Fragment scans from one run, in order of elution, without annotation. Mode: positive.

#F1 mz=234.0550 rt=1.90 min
above 25% of base peak: 72.936 132.958 142.952 148.991 150.968 158.973 | below 25%: 90.949 125.962 131.949 149.958 156.960 163.976 167.971 173.964 173.983 174.980 184.960 193.010

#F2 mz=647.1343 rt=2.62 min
above 25% of base peak: 123.043 139.039 | below 25%: 64.954 83.047 87.043 105.069 140.041 151.042 153.021 163.038 177.009 177.053 178.057 205.053 273.078 275.079 355.121 521.110

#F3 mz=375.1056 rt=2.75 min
above 25% of base peak: 375.103 | below 25%: 104.991 111.044 114.091 185.042 227.068 335.980 359.094 373.098

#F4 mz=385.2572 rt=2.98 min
above 25% of base peak: 385.255 | below 25%: 45.032 90.979 95.055 97.102 138.064 163.149 197.116 197.138 277.117 296.924 326.067 339.178

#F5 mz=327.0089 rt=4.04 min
above 25% of base peak: 98.984 | below 25%: 68.092 86.095 86.964 91.056 92.058 99.016 101.058 107.967 117.004 174.989 175.020 184.031 192.085 233.169 301.168

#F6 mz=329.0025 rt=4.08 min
above 25% of base peak: 98.983 | below 25%: 73.027 105.034 158.095 174.986 176.989 186.143 301.171 313.077

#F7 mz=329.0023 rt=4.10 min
above 25% of base peak: 98.984 | below 25%: 80.972 137.095 153.067 158.093 174.993 179.110 233.098 237.074 295.285

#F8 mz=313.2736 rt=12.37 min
above 25% of base peak: 57.033 57.070 313.276 | below 25%: 58.073 67.055 69.072 71.088 79.053 83.085 86.104 87.043 95.085 97.102 109.102 111.117 121.102 239.239 257.247

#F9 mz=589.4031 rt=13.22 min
above 25% of base peak: 177.054 | below 25%: 82.943 83.086 97.100 144.990 145.023 153.066 178.059 192.187 213.112 226.951 438.068 529.426 545.135 589.409

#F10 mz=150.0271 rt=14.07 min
above 25% of base peak: 65.039 93.033 121.029 | below 25%: 66.043 111.042 121.070 122.032 123.031 150.028

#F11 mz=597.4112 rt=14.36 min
above 25% of base peak: 597.411 | below 25%: 104.988 125.093 128.955 232.142 345.854 349.199 445.161

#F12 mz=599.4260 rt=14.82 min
above 25% of base peak: 599.425 | below 25%: 84.081 137.099 155.103 192.005 257.243 278.145 329.249 338.915 381.910 437.931 484.745 535.106 539.401 584.435

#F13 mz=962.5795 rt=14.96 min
above 25% of base peak: 82.944 232.859 263.236 330.938 483.849 517.260 519.282 603.290 681.115 681.346 682.349 683.369 762.830 895.190 903.069

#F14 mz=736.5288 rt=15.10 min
above 25% of base peak: 736.528 | below 25%: 59.061 74.105 276.941 321.263 322.272 337.125 366.938 372.117 384.216 469.873 496.232 531.438 600.833 679.172 734.498

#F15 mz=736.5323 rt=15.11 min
above 25% of base peak: 736.537 | below 25%: 83.083 109.101 115.076 197.978 214.157 232.056 289.906 309.075 320.253 320.319 329.236 359.269 556.455 575.493 598.101 642.017 711.769

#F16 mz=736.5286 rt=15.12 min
above 25% of base peak: 736.536 | below 25%: 186.990 235.052 320.259 396.855 428.082 557.458 574.488 586.849 593.290 622.859 648.776 718.407 732.669

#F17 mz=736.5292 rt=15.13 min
above 25% of base peak: 736.531 | below 25%: 133.084 225.109 321.259 329.231 337.018 421.182 482.309 510.295 556.469 557.491 574.469 599.194 600.994 607.265 667.525 699.332 699.855

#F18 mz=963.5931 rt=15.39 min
above 25% of base peak: 963.606 | below 25%: 91.037 115.042 151.109 261.224 313.271 338.285 683.357 684.368 801.542 802.550

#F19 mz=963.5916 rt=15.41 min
above 25% of base peak: 963.603 | below 25%: 115.077 264.118 327.083 338.286 365.097 513.437 528.410 600.494 681.331 683.363 684.523 721.458 797.130 801.567

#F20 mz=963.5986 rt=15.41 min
above 25% of base peak: 963.600 | below 25%: 118.972 145.052 299.067 308.971 309.187 337.280 450.984 464.042 683.368 683.948 705.872 801.560 849.479

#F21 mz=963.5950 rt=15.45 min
above 25% of base peak: 963.606 | below 25%: 109.027 169.815 261.221 301.202 337.263 469.320 683.360 685.387 686.381 801.539 961.577

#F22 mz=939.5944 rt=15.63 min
above 25% of base peak: 939.601 | below 25%: 85.029 105.067 183.066 214.994 313.268 315.284 337.279 347.098 349.109 497.300 564.201 659.336 659.364 683.360 684.371 695.602 778.553

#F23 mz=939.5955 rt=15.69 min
above 25% of base peak: 939.603 | below 25%: 115.037 263.232 312.260 350.228 405.142 497.316 522.945 575.489 659.354 660.372 683.361 684.360 685.370 749.787 896.080 908.707 937.290

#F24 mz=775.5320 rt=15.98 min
above 25% of base peak: 497.305 775.533 | below 25%: 61.034 69.069 82.074 84.079 99.047 109.103 135.048 146.981 226.957 239.240 241.142 313.269 402.028 519.295 520.298 751.198

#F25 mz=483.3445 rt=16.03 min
above 25% of base peak: 483.347 | below 25%: 59.062 69.070 95.092 133.084 161.126 165.089 165.127 197.082 244.912 279.122 325.175 329.175 481.312

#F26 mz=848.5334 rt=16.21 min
above 25% of base peak: 86.096 146.981 575.503 597.485 598.479 721.473 780.551 848.541 | below 25%: 86.114 263.234 459.254 465.238 467.408 576.508 599.495 722.497 781.560 783.552

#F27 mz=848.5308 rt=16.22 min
above 25% of base peak: 146.981 597.479 598.488 721.474 848.539 | below 25%: 95.085 147.986 221.124 575.500 576.506 577.500 599.489 623.047 722.484 723.492 780.552 781.558 782.551

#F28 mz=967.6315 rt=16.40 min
above 25% of base peak: 967.627 | below 25%: 86.095 141.084 239.094 339.285 413.333 422.997 566.339 597.456 683.359 961.785

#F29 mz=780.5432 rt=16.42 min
above 25% of base peak: 184.073 | below 25%: 86.096 125.000 146.982 502.328 521.308 522.306 575.503 576.510 597.478 598.485 721.490 722.476 778.546

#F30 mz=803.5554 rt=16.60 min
above 25% of base peak: 803.564 | below 25%: 107.087 146.986 149.132 226.955 238.187 245.222 333.211 419.278 463.219 501.348 521.300 522.309 523.317 531.857 602.944 621.492 747.523

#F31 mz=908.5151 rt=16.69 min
above 25% of base peak: 569.203 570.211 571.206 629.219 | below 25%: 83.084 140.151 510.936 553.198 554.210 572.199 587.573 597.206 599.198 601.224 602.224 630.228 631.232 908.510

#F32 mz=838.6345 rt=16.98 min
above 25% of base peak: 838.639 | below 25%: 96.923 133.983 146.989 269.063 294.936 362.925 369.327 408.890 414.234 485.816 497.176 511.451 835.722

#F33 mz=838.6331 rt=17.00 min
above 25% of base peak: 838.637 | below 25%: 127.113 168.040 168.111 226.954 339.288 430.918 472.270 500.326 572.108 625.515 833.845

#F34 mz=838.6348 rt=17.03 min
above 25% of base peak: 838.638 | below 25%: 172.975 226.955 371.115 398.878 465.286 487.200 577.519 586.853 637.940 639.872 657.710 700.491 737.700

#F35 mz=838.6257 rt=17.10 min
above 25% of base peak: 146.980 158.961 203.051 230.925 374.984 396.042 452.844 482.311 558.868 573.906 621.374 782.579 835.601 836.601

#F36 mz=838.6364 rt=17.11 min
above 25% of base peak: 838.641 | below 25%: 146.981 209.046 264.117 362.925 413.965 542.919 652.535 709.689 781.268

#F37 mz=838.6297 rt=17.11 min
above 25% of base peak: 838.635 | below 25%: 80.949 81.070 91.055 148.050 181.155 205.120 226.951 261.216 274.164 288.941 339.285 357.219 389.226 525.325 556.850 566.890 636.155

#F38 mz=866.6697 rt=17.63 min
above 25% of base peak: 866.673 | below 25%: 90.977 97.065 243.948 256.992 377.842 388.068 500.321 527.412 571.428 587.455 826.727 860.800

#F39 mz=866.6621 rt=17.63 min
above 25% of base peak: 866.671 | below 25%: 146.980 179.107 240.969 254.985 427.185 471.262 500.337

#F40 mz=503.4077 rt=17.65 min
above 25% of base peak: 177.054 195.065 | below 25%: 45.032 57.071 85.101 87.975 117.032 118.035 145.029 149.059 163.038 178.057 196.066 255.121 365.219 376.302 427.794 467.334

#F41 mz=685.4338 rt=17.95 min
above 25% of base peak: 221.086 400.990 429.086 685.438 | below 25%: 73.046 92.056 150.045 207.031 225.042 239.094 281.055 282.043 283.038 341.019 343.016 361.029 431.085 432.083

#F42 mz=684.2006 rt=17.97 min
above 25% of base peak: 73.047 147.065 150.044 207.032 221.083 285.010 341.013 355.066 684.206 | below 25%: 74.048 149.049 222.087 225.040 239.094 359.029 400.990 429.090 430.092

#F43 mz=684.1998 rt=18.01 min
above 25% of base peak: 73.047 91.057 147.065 207.031 221.085 225.040 239.090 266.998 281.055 285.010 341.015 355.071 359.030 361.030 429.089 430.089 431.082 684.202

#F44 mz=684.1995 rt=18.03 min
above 25% of base peak: 73.046 91.056 147.066 149.045 207.031 221.084 239.094 266.997 281.053 285.011 341.017 342.016 355.070 359.029 429.091 430.086 431.088 684.201

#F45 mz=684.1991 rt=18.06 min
above 25% of base peak: 73.046 92.062 147.067 149.043 167.054 207.030 221.085 225.042 299.060 341.017 355.068 359.027 429.087 684.204 | below 25%: 91.057 239.093 285.009 360.029

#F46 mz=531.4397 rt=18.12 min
above 25% of base peak: 177.054 195.067 | below 25%: 57.068 71.086 79.053 89.038 91.057 113.130 117.036 121.099 145.028 149.062 178.057 178.084 196.068 207.101 219.172 529.461

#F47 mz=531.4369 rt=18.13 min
above 25% of base peak: 177.054 195.067 | below 25%: 57.069 73.091 132.995 145.027 146.033 165.125 178.060 179.102 190.017 196.071 197.071 242.925 275.202 395.122 433.430 493.541

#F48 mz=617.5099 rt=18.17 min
above 25% of base peak: 617.513 | below 25%: 81.071 84.054 102.066 109.067 137.062 165.092 208.885 226.950 340.294 480.241 519.872 550.921 571.491 600.242 615.533

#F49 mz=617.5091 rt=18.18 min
above 25% of base peak: 617.513 | below 25%: 64.978 85.102 88.988 89.059 140.065 207.146 226.968 295.059 313.273 315.117 339.290 343.235 361.277 491.146 600.349 615.486

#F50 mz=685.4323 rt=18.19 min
above 25% of base peak: 685.440 | below 25%: 73.047 92.058 95.085 150.045 177.089 193.195 208.035 221.083 222.080 281.055 283.051 297.084 324.989 357.061 360.020 400.979 540.229

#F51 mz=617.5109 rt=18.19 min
above 25% of base peak: 617.513 | below 25%: 85.100 90.971 100.073 101.060 107.958 121.101 126.055 231.929 237.197 239.241 309.980 312.121 313.284 415.352 505.240 614.513 615.499

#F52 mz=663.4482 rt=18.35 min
above 25% of base peak: 439.203 440.207 495.266 496.267 663.456 | below 25%: 57.069 59.069 147.119 251.047 327.077 367.319 383.141 497.272 508.799 551.333 552.331 607.390 608.394

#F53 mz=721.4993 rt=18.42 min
above 25% of base peak: 59.061 | below 25%: 58.962 90.978 138.039 217.081 226.948 232.911 264.930 433.997 444.922 532.883 635.448 674.887 721.499

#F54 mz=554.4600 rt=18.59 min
above 25% of base peak: 554.460 | below 25%: 59.063 80.952 84.083 104.992 147.103 151.129 168.078 169.072 232.943 355.188 371.165 372.235 508.795 530.751

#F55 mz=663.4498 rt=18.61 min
above 25% of base peak: 439.203 440.207 495.268 663.453 | below 25%: 57.070 59.060 196.147 327.080 383.141 384.138 441.211 496.272 497.272 551.330 552.342 607.390 608.390 610.405

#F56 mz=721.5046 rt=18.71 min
above 25% of base peak: 59.061 | below 25%: 124.935 132.986 133.088 166.925 172.976 177.016 179.121 230.963 273.175 301.060 307.083 347.222 393.992 401.192 448.917 589.214 718.736

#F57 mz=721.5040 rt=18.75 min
above 25% of base peak: 59.061 | below 25%: 135.122 158.962 214.991 226.950 227.201 240.966 251.980 284.913 300.890 345.864 353.018 434.896 450.993 519.328 551.337 594.125 721.505

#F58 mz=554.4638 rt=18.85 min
above 25% of base peak: 119.087 226.949 375.223 425.148 493.233 554.465 | below 25%: 59.060 149.059 243.947 269.250 313.188 348.983 419.002 429.137 519.371 552.290

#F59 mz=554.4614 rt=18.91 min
above 25% of base peak: 57.070 69.069 71.085 97.100 125.060 196.103 221.136 259.796 554.464 | below 25%: 223.097 262.829 357.901 426.205

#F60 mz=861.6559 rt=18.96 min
above 25% of base peak: 861.656 | below 25%: 90.977 133.083 151.069 226.949 262.232 387.361 399.384 405.261 407.277 422.140 463.268 497.838 663.395 691.464 762.318 843.366 859.658

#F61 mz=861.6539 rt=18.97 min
above 25% of base peak: 861.662 | below 25%: 198.084 199.149 240.964 257.229 259.090 344.985 345.939 388.030 396.252 405.257 409.091 465.280 466.291 579.286 646.919

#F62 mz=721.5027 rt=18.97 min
above 25% of base peak: 59.061 | below 25%: 227.952 267.067 305.133 381.125 384.893 439.204 468.112 663.440 664.450 721.505

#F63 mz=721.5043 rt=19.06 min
above 25% of base peak: 59.061 | below 25%: 60.054 99.043 129.054 206.017 216.924 293.198 308.304 410.186 468.960 515.174 534.853 574.299 593.022 608.951 642.387 655.947 665.447

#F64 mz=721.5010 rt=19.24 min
above 25% of base peak: 59.061 | below 25%: 207.121 230.937 256.938 401.264 480.397 551.325 620.805

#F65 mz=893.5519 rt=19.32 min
above 25% of base peak: 539.240 540.243 615.257 | below 25%: 90.976 226.950 233.112 521.215 538.224 541.244 557.242 566.516 570.259 583.235 584.228 599.226 614.245 616.259 893.554

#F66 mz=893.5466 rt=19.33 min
above 25% of base peak: 539.241 540.244 | below 25%: 89.058 107.965 239.094 271.203 277.218 282.001 527.204 541.241 542.218 583.224 599.241 615.252 615.341 616.261 617.309 893.551

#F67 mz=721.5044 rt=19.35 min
above 25% of base peak: 59.061 | below 25%: 80.950 95.083 97.061 174.950 215.045 226.953 250.187 319.280 353.172 395.092 436.846 448.202 542.578 572.867 607.313 645.344 686.052

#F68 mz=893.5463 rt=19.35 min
above 25% of base peak: 539.241 540.241 893.559 | below 25%: 131.087 298.923 315.245 353.057 368.907 413.776 485.235 527.201 537.239 538.242 541.244 556.242 583.250 615.257 616.262

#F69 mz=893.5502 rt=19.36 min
above 25% of base peak: 539.243 540.243 | below 25%: 197.181 459.092 486.905 519.038 537.228 539.111 539.136 540.593 541.251 542.225 551.920 559.436 583.247 615.261 722.132 893.550

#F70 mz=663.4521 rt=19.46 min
above 25% of base peak: 439.201 440.209 495.263 496.268 607.389 663.456 | below 25%: 90.977 147.118 172.979 240.968 251.048 308.109 327.079 383.143 402.144 551.325 552.338 608.401

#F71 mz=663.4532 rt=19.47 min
above 25% of base peak: 439.204 440.202 495.265 496.264 663.454 | below 25%: 57.071 161.133 171.011 307.109 379.154 383.140 384.153 459.990 547.052 551.327 552.241 552.341 607.393

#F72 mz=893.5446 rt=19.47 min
above 25% of base peak: 539.240 540.247 | below 25%: 90.976 211.150 263.135 326.053 328.761 352.892 359.041 396.882 428.994 542.247 584.235 615.257 616.261 616.295 617.253 662.438

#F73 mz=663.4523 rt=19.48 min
above 25% of base peak: 439.203 440.204 495.266 496.265 551.330 663.452 | below 25%: 59.062 151.150 251.044 308.117 363.169 383.141 383.310 435.244 451.210 552.332 607.398 608.396

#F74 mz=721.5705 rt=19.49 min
above 25% of base peak: 59.061 397.272 721.572 | below 25%: 60.057 109.102 183.101 206.143 216.920 226.966 240.971 243.894 261.146 347.286 399.279 453.217 497.864 505.857 524.434

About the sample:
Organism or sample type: Nepenthes x ventrata
Instrument: Bruker Daltonics maXis series
This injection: material: pitcher tissue; time: 0 h; method: diluted 1:10 injection, positive mode; extract: non-polar (MTBE); treatment: untreated (no prey)
Title: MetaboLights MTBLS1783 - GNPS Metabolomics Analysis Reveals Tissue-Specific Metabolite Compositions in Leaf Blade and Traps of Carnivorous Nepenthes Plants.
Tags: GNPS Metabolomics MetaboLights
Accession: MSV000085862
